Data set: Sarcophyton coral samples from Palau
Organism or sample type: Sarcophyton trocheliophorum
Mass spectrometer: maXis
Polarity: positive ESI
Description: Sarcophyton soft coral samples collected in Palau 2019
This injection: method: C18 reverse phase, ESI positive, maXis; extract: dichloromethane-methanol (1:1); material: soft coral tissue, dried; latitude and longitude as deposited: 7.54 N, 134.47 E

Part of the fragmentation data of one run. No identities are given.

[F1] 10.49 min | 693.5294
353.2196[6]
369.2152[5]
411.2643[45]
412.2684[16]
651.4851[8]
691.5399[6]
693.5297[999]

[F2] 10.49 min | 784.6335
96.0500[24]
121.0726[20]
133.0758[21]
147.0914[37]
247.2262[39]
259.2271[207]
260.2305[47]
276.2552[999]
277.2586[231]
278.2631[25]
294.2664[151]
295.2708[27]
328.3107[191]
329.3143[64]
366.3276[39]
394.3619[55]
406.3634[58]
418.3607[22]
424.3711[154]
425.3783[55]
574.5550[40]
586.5545[322]
587.5577[174]
588.5716[94]
589.5695[36]
604.5654[209]
605.5700[103]
766.6226[142]
767.6224[72]

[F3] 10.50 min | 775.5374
104.0757[26]
109.0714[18]
132.0761[17]
145.0750[15]
149.1062[11]
161.1107[18]
163.9837[20]
175.1222[11]
184.0525[83]
196.0795[10]
221.0593[11]
249.0601[10]
267.0733[35]
285.0840[24]
365.2599[18]
375.2843[12]
391.2736[12]
405.2564[13]
463.2212[11]
533.2629[13]
551.2928[17]
552.2857[10]
663.4083[79]
664.4081[46]
665.4302[23]
715.5201[12]
719.4745[11]
731.4984[34]
732.5166[19]
771.5674[11]
771.6169[13]
772.0535[17]
772.5766[138]
773.0848[22]
773.5766[153]
775.5362[999]

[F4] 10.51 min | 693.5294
353.2196[6]
369.2167[6]
411.2655[64]
412.2702[14]
651.4781[11]
693.5297[999]

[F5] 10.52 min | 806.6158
376.3194[5]
803.6200[12]
804.6300[8]
806.6155[999]

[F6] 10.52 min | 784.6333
96.0488[30]
97.0689[37]
135.0883[34]
147.0920[25]
161.1121[23]
184.0535[34]
247.2284[52]
259.2276[178]
260.2310[41]
264.2551[27]
276.2548[999]
277.2588[231]
294.2669[119]
295.2686[40]
310.2910[22]
328.3096[194]
329.3157[40]
366.3274[49]
394.3604[39]
406.3657[43]
424.3707[139]
425.3791[40]
456.3336[21]
574.5577[45]
586.5534[341]
587.5590[163]
588.5671[104]
589.5712[50]
604.5656[195]
605.5680[106]
606.5626[37]
766.6183[102]
767.6271[77]
781.5936[30]

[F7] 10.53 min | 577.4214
109.0691[18]
119.0553[20]
123.0887[10]
133.0739[16]
145.0729[9]
151.0510[9]
159.0927[9]
163.0526[36]
171.0948[9]
173.0706[15]
173.1082[10]
175.0542[9]
177.0646[13]
189.0714[13]
210.0914[22]
211.1281[9]
231.1176[10]
243.1224[9]
268.2890[18]
321.1731[35]
322.1743[13]
323.1884[13]
324.1962[12]
325.2014[45]
339.1859[83]
340.1832[14]
351.1747[11]
463.2997[58]
464.3027[11]
473.3615[20]
574.4442[12]
574.4968[26]
575.2876[24]
575.3718[29]
575.4215[122]
577.4211[999]

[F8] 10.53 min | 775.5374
97.0704[16]
105.0397[19]
120.9361[16]
132.0760[13]
145.9732[15]
163.9848[59]
175.0554[20]
176.9693[13]
184.0526[116]
221.0656[25]
221.0968[13]
267.0709[45]
279.1086[15]
285.0826[47]
307.2812[22]
341.1513[24]
375.2917[16]
391.2665[21]
423.3546[14]
463.2154[14]
633.5287[13]
634.5324[14]
663.4095[100]
664.4169[33]
665.4191[29]
717.5377[29]
718.5364[25]
731.5034[71]
732.5036[23]
771.5709[27]
772.0580[26]
772.5745[178]
773.0698[39]
773.5246[24]
773.5792[126]
775.5366[999]

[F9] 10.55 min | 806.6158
224.1860[5]
226.9317[5]
237.0971[7]
299.1143[6]
333.1566[6]
361.2061[5]
375.2083[5]
466.3206[5]
473.3307[6]
496.3160[7]
499.3399[6]
577.4057[6]
644.5574[7]
738.5967[8]
740.5615[6]
785.5648[5]
803.0979[6]
803.5738[28]
803.6177[27]
804.5546[6]
804.6104[27]
806.6166[999]

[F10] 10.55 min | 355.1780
187.0143[52]
195.0796[61]
251.1615[52]
353.1534[163]
355.1794[999]

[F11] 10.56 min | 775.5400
83.0537[18]
104.0781[29]
120.9375[31]
163.9854[62]
175.0894[18]
184.0529[106]
221.0627[31]
249.0589[23]
261.0958[22]
265.0562[31]
267.0719[81]
285.0783[26]
307.2892[30]
341.1570[27]
365.2607[22]
383.3494[20]
424.3555[20]
463.2192[24]
551.2820[19]
633.5130[22]
634.5349[30]
663.4151[73]
664.4218[29]
665.4279[19]
670.5027[22]
715.5056[20]
716.5291[26]
717.5306[31]
731.4934[111]
732.5098[70]
771.5938[24]
772.0632[27]
772.5759[230]
773.0668[71]
773.5815[191]
775.5382[999]

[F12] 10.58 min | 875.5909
104.0758[32]
132.0749[24]
259.0833[18]
261.0914[17]
277.0953[30]
287.0767[32]
305.0926[61]
323.1008[171]
337.1513[12]
355.1850[13]
362.1559[24]
363.1589[15]
379.1646[18]
380.1638[14]
389.1895[12]
617.4502[12]
643.4185[12]
703.4451[27]
755.5534[13]
761.5054[13]
763.4532[19]
806.6123[133]
807.6183[61]
808.6260[21]
812.6083[20]
813.6088[40]
814.6110[20]
815.5689[108]
816.5609[28]
817.5905[18]
828.6019[20]
871.6321[18]
871.6619[19]
872.6225[568]
873.6262[404]
875.5898[999]

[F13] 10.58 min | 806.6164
90.9455[14]
105.0834[13]
135.0908[14]
147.0905[14]
158.9415[16]
159.0903[11]
184.0542[26]
210.1665[11]
226.9323[17]
237.0543[12]
251.1132[15]
261.0929[11]
311.0435[11]
668.5590[12]
741.5628[11]
744.5873[13]
785.5711[15]
803.4544[12]
803.6194[86]
804.6118[56]
804.6855[18]
806.6144[999]

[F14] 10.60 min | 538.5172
252.2541[114]
264.2542[999]
265.2579[185]
266.2609[31]
282.2653[167]
283.2693[22]
520.5026[21]
536.6081[65]

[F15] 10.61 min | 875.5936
104.0806[20]
132.0756[19]
224.1816[18]
227.1796[27]
259.0828[27]
261.0992[21]
277.0930[60]
287.0774[26]
295.1049[16]
305.0893[96]
323.1012[180]
343.1794[21]
362.1508[22]
379.1697[28]
380.1624[24]
389.2613[19]
546.2960[16]
643.4203[16]
667.5925[17]
703.4474[43]
806.6179[237]
807.6180[73]
808.6185[19]
812.6071[46]
813.6207[40]
814.6146[21]
815.5649[117]
816.5711[72]
817.5756[29]
818.5618[19]
871.6271[29]
871.7251[17]
872.6183[643]
873.6244[495]
873.7584[19]
875.5921[999]

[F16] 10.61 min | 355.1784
213.0912[58]
235.1122[53]
249.0977[53]
251.1111[54]
295.1356[56]
311.1592[63]
353.1519[109]
355.1775[999]

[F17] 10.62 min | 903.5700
226.9307[27]
503.2413[168]
504.2391[29]
505.2464[21]
520.2458[30]
521.2551[113]
522.2661[27]
537.2474[164]
538.2538[341]
539.2615[142]
540.2593[55]
547.2290[22]
565.2436[383]
566.2463[136]
567.2495[31]
579.2564[33]
581.2755[142]
582.2815[49]
606.2503[64]
607.2549[185]
608.2560[123]
624.2571[93]
625.2672[999]
626.2716[336]
627.2718[106]
629.2396[21]
817.5544[28]
885.5570[347]
886.5614[142]
887.5659[46]
888.5654[28]
899.6663[32]
900.6656[23]
901.6356[41]
903.5709[873]

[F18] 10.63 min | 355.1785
159.0533[56]
209.0611[53]
223.0813[44]
280.1392[52]
353.1652[56]
353.1927[45]
355.1786[999]

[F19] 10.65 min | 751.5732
149.1062[6]
203.1592[7]
347.2116[6]
361.2642[31]
362.2693[13]
392.2823[10]
469.3092[19]
470.3143[8]
583.4794[5]
612.5386[5]
748.5995[13]
749.5634[14]
751.5728[999]

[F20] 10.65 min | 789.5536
181.0632[7]
194.9850[16]
205.0627[6]
207.0827[21]
219.1187[6]
235.0800[21]
236.0831[7]
251.0722[8]
261.0638[11]
279.0714[57]
280.0785[19]
297.0849[48]
298.0831[6]
317.1590[7]
353.1519[18]
354.1469[7]
403.2852[6]
505.2729[14]
565.2878[10]
617.4078[27]
618.4094[12]
673.4755[7]
674.4648[24]
675.4714[10]
677.4246[57]
678.4323[26]
727.5580[7]
729.5298[75]
730.5296[29]
731.5435[17]
785.5587[7]
786.0540[32]
786.5880[204]
787.0500[17]
787.5945[151]
789.5535[999]

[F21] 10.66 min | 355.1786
119.0576[55]
271.1179[81]
355.1794[999]

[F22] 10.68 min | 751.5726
361.2653[16]
392.2841[5]
469.3090[24]
470.3121[8]
748.5959[5]
749.5205[5]
749.5726[5]
751.5729[999]

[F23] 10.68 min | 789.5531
184.0527[9]
189.0700[16]
194.9819[6]
207.0826[35]
208.0897[6]
217.0664[14]
233.0643[21]
235.0814[25]
243.0452[5]
251.0742[12]
261.0625[12]
279.0742[114]
280.0763[20]
281.0872[6]
297.0837[76]
298.0899[10]
305.1640[10]
317.1581[6]
353.1489[14]
354.1495[8]
505.2704[16]
506.2747[6]
617.4042[47]
618.4027[11]
619.4127[7]
674.4631[15]
675.4694[12]
677.4233[50]
678.4247[30]
729.5330[99]
730.5318[56]
731.5309[12]
785.5563[5]
786.5881[153]
787.5936[99]
789.5541[999]

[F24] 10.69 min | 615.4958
85.0699[15]
123.0140[17]
158.9392[20]
175.1291[16]
203.0956[14]
259.0779[13]
289.1654[25]
297.3275[13]
327.2160[13]
328.2170[13]
359.2214[64]
450.3069[14]
541.4178[16]
547.3424[14]
557.4482[22]
559.4747[21]
612.4551[42]
612.5220[33]
613.4754[99]
615.4962[999]

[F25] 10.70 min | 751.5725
361.2668[17]
362.2663[6]
469.3088[31]
470.3065[9]
709.5223[5]
748.5700[5]
748.6060[5]
749.5413[6]
751.5723[999]

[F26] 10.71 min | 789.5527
184.0509[5]
189.0682[5]
194.9809[6]
207.0827[34]
208.0876[9]
217.0709[9]
224.1862[10]
233.0639[16]
235.0813[21]
251.0770[14]
261.0606[22]
262.0635[6]
279.0727[130]
280.0766[17]
281.0899[5]
297.0851[89]
298.0892[20]
353.1489[20]
505.2791[16]
506.2755[6]
617.4052[43]
618.4060[22]
673.4706[8]
674.4590[13]
675.4720[9]
677.4269[43]
678.4294[15]
686.4987[5]
729.5279[100]
730.5320[40]
731.5355[13]
785.5875[5]
786.0594[6]
786.5894[164]
787.5937[85]
789.5514[999]

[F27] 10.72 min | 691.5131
135.0890[14]
161.1086[17]
197.0559[14]
201.1436[14]
331.2481[13]
359.2859[19]
360.2874[17]
373.1906[14]
374.2968[61]
383.3651[14]
397.3792[16]
438.2942[101]
439.3018[17]
447.2245[17]
465.2482[34]
466.2510[14]
467.2585[22]
557.4451[19]
559.4724[16]
577.3710[139]
578.3746[56]
579.3873[128]
580.3865[37]
581.3849[17]
629.5032[24]
630.5474[92]
631.5467[25]
688.5530[39]
688.5943[22]
688.6403[14]
689.3611[21]
689.4987[651]
691.5128[999]

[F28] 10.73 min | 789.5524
184.0516[10]
189.0696[9]
194.9870[7]
205.0648[11]
207.0829[24]
208.0904[8]
217.0674[16]
233.0669[35]
235.0782[26]
249.0929[7]
251.0743[22]
261.0592[25]
279.0725[190]
280.0765[22]
281.0791[7]
297.0834[115]
298.0890[18]
309.2624[6]
335.1393[9]
353.1527[15]
505.2759[27]
506.2757[9]
617.4057[51]
618.4050[24]
619.4100[6]
673.4631[6]
674.4745[14]
677.4272[48]
678.4334[20]
686.5036[8]
729.5301[128]
730.5389[51]
731.5500[10]
786.5892[130]
787.5923[93]
789.5524[999]

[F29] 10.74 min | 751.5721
95.0546[7]
105.0440[7]
109.0692[7]
119.0574[5]
123.0907[6]
129.0276[7]
133.0745[11]
135.0918[8]
149.0709[9]
184.0550[7]
187.1283[7]
193.1014[8]
267.0992[6]
294.3004[13]
307.2871[6]
330.2657[6]
347.1754[7]
347.2091[9]
353.1814[6]
361.2656[75]
362.2717[16]
389.2944[7]
392.2873[14]
393.2917[11]
469.3074[28]
513.4342[6]
597.4435[6]
612.5387[6]
685.5358[6]
689.5021[7]
710.5293[6]
748.5361[10]
748.5916[25]
749.4997[6]
749.5906[33]
751.5715[999]

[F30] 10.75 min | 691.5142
152.0452[28]
161.1087[20]
224.1753[31]
235.1121[21]
313.2654[28]
331.2574[22]
353.1161[20]
357.1953[21]
359.2851[70]
360.2879[50]
369.3421[57]
374.2960[53]
433.3304[21]
438.2972[98]
439.3112[27]
465.2384[65]
467.2608[37]
559.4645[30]
577.3692[292]
578.3763[119]
579.3891[156]
580.3831[25]
629.5847[22]
630.5443[75]
631.5400[49]
633.4141[21]
688.5582[51]
689.4997[999]
689.5674[121]
691.5135[862]

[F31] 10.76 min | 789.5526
194.9831[9]
205.0678[11]
206.0696[12]
207.0826[17]
215.0511[8]
233.0635[43]
234.0666[10]
235.0787[16]
251.0748[38]
261.0601[33]
279.0727[225]
280.0757[39]
297.0854[181]
298.0868[45]
299.0965[12]
325.1540[8]
335.1359[9]
353.1481[15]
354.1516[23]
409.2132[10]
505.2799[13]
506.2759[9]
617.3946[31]
618.4087[20]
673.4646[11]
674.4761[11]
677.4246[29]
678.4236[12]
678.4650[10]
679.4583[9]
729.5278[79]
730.5311[29]
731.5280[11]
786.5865[89]
787.5950[66]
789.5518[999]

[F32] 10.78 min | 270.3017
102.0952[18]
184.1838[28]
186.2002[238]
187.2026[39]
213.0894[17]
226.2375[78]
227.2367[20]
229.0929[18]
230.1189[22]
254.2324[28]
268.2539[30]
270.3011[999]

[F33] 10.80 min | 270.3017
79.0183[27]
95.0545[30]
97.0712[43]
102.0964[53]
186.2000[314]
187.2047[21]
226.2379[98]
230.1254[35]
254.2309[27]
268.2475[51]
270.3015[999]

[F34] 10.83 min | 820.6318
333.1606[5]
759.5371[17]
817.5978[24]
818.6126[19]
820.6320[999]

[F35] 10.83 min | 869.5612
104.0771[48]
132.0748[22]
533.2552[94]
534.2542[30]
591.2603[511]
592.2635[313]
593.2728[240]
594.2752[74]
595.2788[16]
866.6285[14]
867.6403[29]
869.5618[999]

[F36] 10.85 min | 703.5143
286.1296[5]
304.1429[9]
322.1522[8]
350.1531[7]
367.1265[5]
434.2821[7]
461.2464[8]
462.2818[8]
479.2575[34]
480.2610[9]
591.3851[155]
592.3893[55]
593.3934[13]
700.5546[5]
701.5394[5]
703.5136[999]

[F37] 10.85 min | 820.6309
135.0886[7]
146.9575[13]
147.0879[7]
181.0271[9]
289.1718[9]
298.1592[8]
302.1260[9]
304.1432[8]
309.2750[12]
348.1405[17]
349.1347[8]
353.1646[6]
370.3521[9]
371.1684[9]
387.1658[7]
389.1811[8]
396.1674[6]
404.1974[14]
455.2636[11]
513.4293[8]
524.1912[7]
586.5109[7]
588.5215[7]
613.5497[13]
635.5372[7]
636.5400[8]
641.5793[10]
690.6077[8]
759.5334[22]
760.5504[11]
761.5358[12]
763.5096[6]
817.6037[43]
818.5106[11]
818.6169[64]
820.6312[999]

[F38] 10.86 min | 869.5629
104.0768[42]
533.2522[423]
534.2598[154]
535.2577[30]
591.2597[323]
592.2656[500]
593.2748[999]
594.2777[290]
595.2792[53]
866.6171[22]
867.6379[48]
869.5627[537]

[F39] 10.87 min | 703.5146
286.1319[5]
304.1440[8]
322.1545[8]
350.1504[8]
367.1275[6]
461.2480[8]
462.2801[8]
479.2577[40]
480.2616[10]
535.3289[6]
591.3857[167]
592.3925[61]
593.3931[13]
701.5363[5]
703.5140[999]

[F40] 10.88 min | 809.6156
527.3558[18]
583.2510[5]
806.6149[6]
807.6124[11]
809.6159[999]
